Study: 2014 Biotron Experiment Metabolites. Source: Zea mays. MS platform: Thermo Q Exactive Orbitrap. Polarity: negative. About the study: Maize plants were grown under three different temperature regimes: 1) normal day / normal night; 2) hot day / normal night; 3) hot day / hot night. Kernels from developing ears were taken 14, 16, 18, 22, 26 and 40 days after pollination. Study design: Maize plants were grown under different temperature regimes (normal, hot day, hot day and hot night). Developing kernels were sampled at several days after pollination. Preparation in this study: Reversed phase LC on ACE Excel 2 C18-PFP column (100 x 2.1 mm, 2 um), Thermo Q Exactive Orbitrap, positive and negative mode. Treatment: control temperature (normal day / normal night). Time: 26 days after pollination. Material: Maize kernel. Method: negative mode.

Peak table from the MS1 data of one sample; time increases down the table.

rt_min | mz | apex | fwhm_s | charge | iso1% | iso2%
7.54 | 443.192 | 4.3e4 | 4 | 1 | 26 | -
7.56 | 75.008 | 1.4e5 | 45 | - | - | -
7.57 | 482.092 | 2.2e5 | 4 | 1 | 24 | -
7.57 | 426.057 | 8.9e4 | 5 | 1 | 17 | -
7.57 | 113.024 | 7.4e4 | 191 | - | - | -
7.57 | 566.043 | 4.7e4 | 5 | - | - | -
7.57 | 315.072 | 3.7e4 | 4 | - | - | -
7.57 | 504.073 | 2.3e5 | 4 | 1 | 19 | -
7.57 | 96.960 | 2.0e5 | 3 | - | - | -
7.57 | 181.051 | 1.4e5 | 4 | 1 | 11 | -
7.57 | 404.074 | 1.3e5 | 5 | 1 | 21 | 28
7.57 | 361.112 | 1.2e5 | 4 | 1 | 15 | -
7.58 | 206.046 | 9.9e4 | 4 | - | - | -
7.58 | 466.076 | 6.6e4 | 4 | 1 | 21 | -
7.58 | 429.099 | 4.3e4 | 4 | - | - | -
7.58 | 249.038 | 3.9e4 | 4 | - | - | -
7.58 | 458.067 | 1.6e5 | 4 | 1 | 23 | -
7.58 | 498.057 | 1.3e5 | 5 | 1 | 19 | -
7.58 | 391.123 | 8.8e4 | 4 | 1 | 23 | -
7.58 | 198.894 | 7.5e4 | 166 | - | - | -
7.58 | 468.023 | 3.6e4 | 5 | 1 | 33 | -
7.59 | 323.134 | 4.0e5 | 4 | 1 | 14 | 3
7.59 | 146.961 | 1.6e5 | 3 | - | - | -
7.59 | 572.062 | 8.9e4 | 4 | 1 | 21 | -
7.59 | 131.071 | 6.2e4 | 6 | - | - | -
7.59 | 737.205 | 4.8e4 | 3 | 1 | 38 | -
7.59 | 500.141 | 4.7e4 | 7 | - | - | -
7.59 | 488.059 | 3.8e4 | 4 | - | - | -
7.59 | 526.056 | 3.6e4 | 5 | - | - | -
7.59 | 520.038 | 3.3e4 | 4 | - | - | -
7.60 | 248.059 | 6.0e4 | 4 | - | - | -
7.61 | 325.096 | 2.9e5 | 4 | 1 | 12 | 6
7.61 | 153.019 | 1.8e5 | 5 | 1 | 7 | -
7.62 | 393.083 | 5.6e4 | 4 | 1 | 17 | -
7.63 | 126.979 | 1.7e5 | 478 | - | - | -
7.64 | 225.077 | 5.3e4 | 4 | - | - | -
7.65 | 389.182 | 5.7e4 | 4 | - | - | -
7.66 | 96.960 | 2.0e5 | 10 | - | - | -
7.66 | 92.007 | 2.0e5 | 7 | - | - | -
7.67 | 427.085 | 2.9e5 | 5 | 1 | 18 | -
7.67 | 341.087 | 1.0e5 | 5 | 1 | 26 | -
7.67 | 495.074 | 6.3e4 | 3 | - | - | -
7.67 | 395.075 | 4.3e4 | 5 | - | - | -
7.67 | 408.075 | 3.3e4 | 4 | - | - | -
7.68 | 164.927 | 2.7e5 | 491 | - | - | -
7.68 | 282.061 | 4.0e4 | 4 | - | - | -
7.69 | 112.972 | 5.4e4 | 1 | - | - | -
7.69 | 554.150 | 3.4e4 | 4 | - | - | -
7.70 | 361.112 | 9.6e4 | 5 | 1 | 15 | -
7.70 | 486.161 | 1.6e5 | 5 | 1 | 25 | -
7.70 | 414.117 | 1.2e5 | 5 | 1 | 20 | -
7.70 | 429.100 | 3.7e4 | 4 | - | - | -
7.71 | 473.091 | 8.7e4 | 2 | 1 | 21 | -
7.71 | 336.059 | 1.0e5 | 5 | 1 | 20 | -
7.71 | 410.063 | 9.8e4 | 4 | 1 | 24 | -
7.71 | 172.098 | 4.1e4 | 7 | - | - | -
7.71 | 478.051 | 3.8e4 | 5 | 1 | 38 | -
7.72 | 342.076 | 3.6e5 | 4 | 1 | 18 | -
7.72 | 206.101 | 2.6e5 | 4 | 1 | 11 | -
7.72 | 339.057 | 2.2e5 | 5 | 1 | 16 | -
7.72 | 352.031 | 4.8e4 | 5 | - | - | -
7.72 | 197.963 | 4.5e4 | 20 | - | - | -
7.73 | 203.082 | 1.4e5 | 5 | 1 | 14 | -
7.73 | 407.045 | 6.5e4 | 4 | - | - | -
7.73 | 333.041 | 6.1e4 | 4 | 1 | 35 | -
7.73 | 332.047 | 4.1e4 | 5 | - | - | -
7.73 | 326.060 | 3.9e4 | 4 | - | - | -
7.73 | 273.082 | 3.6e4 | 5 | - | - | -
7.73 | 404.046 | 5.8e4 | 4 | 1 | 29 | -
7.73 | 472.034 | 4.1e4 | 5 | - | - | -
7.73 | 401.027 | 4.1e4 | 4 | - | - | -
7.74 | 405.138 | 9.5e4 | 4 | 1 | 21 | -
7.76 | 112.953 | 4.4e4 | 4 | - | - | -
7.77 | 455.097 | 4.3e4 | 5 | - | - | -
7.77 | 145.087 | 5.0e4 | 4 | - | - | -
7.79 | 113.017 | 4.4e4 | 7 | - | - | -
7.79 | 409.125 | 3.6e4 | 3 | - | - | -
7.80 | 484.147 | 9.1e4 | 4 | 1 | 24 | -
7.80 | 293.100 | 5.0e4 | 3 | - | - | -
7.82 | 143.035 | 1.0e5 | 5 | - | - | -
7.82 | 75.008 | 1.2e5 | 2 | - | - | -
7.82 | 401.109 | 9.0e4 | 5 | 1 | 26 | -
7.83 | 594.140 | 5.6e4 | 4 | 1 | 30 | -
7.83 | 219.893 | 4.1e4 | 80 | - | - | -
7.84 | 518.088 | 1.3e5 | 4 | 1 | 22 | -
7.84 | 113.018 | 3.8e4 | 2 | - | - | -
7.84 | 440.074 | 3.7e4 | 3 | - | - | -
7.85 | 174.056 | 1.2e5 | 4 | - | - | -
7.85 | 602.124 | 1.0e5 | 5 | 1 | 24 | 34
7.85 | 434.086 | 5.8e4 | 5 | - | - | -
7.85 | 420.141 | 5.0e4 | 4 | - | - | -
7.85 | 664.126 | 4.8e4 | 5 | 1 | 29 | -
7.85 | 566.148 | 4.7e4 | 3 | 1 | 36 | -
7.85 | 426.141 | 3.5e4 | 3 | - | - | -
7.86 | 534.138 | 3.3e5 | 4 | 1 | 26 | 27
7.86 | 674.124 | 1.2e5 | 5 | 1 | 31 | -
7.86 | 748.129 | 1.1e5 | 4 | 1 | 30 | -
7.86 | 596.138 | 7.9e4 | 5 | 1 | 33 | -
7.86 | 406.125 | 3.8e4 | 4 | - | - | -
7.86 | 598.087 | 3.7e4 | 3 | - | - | -
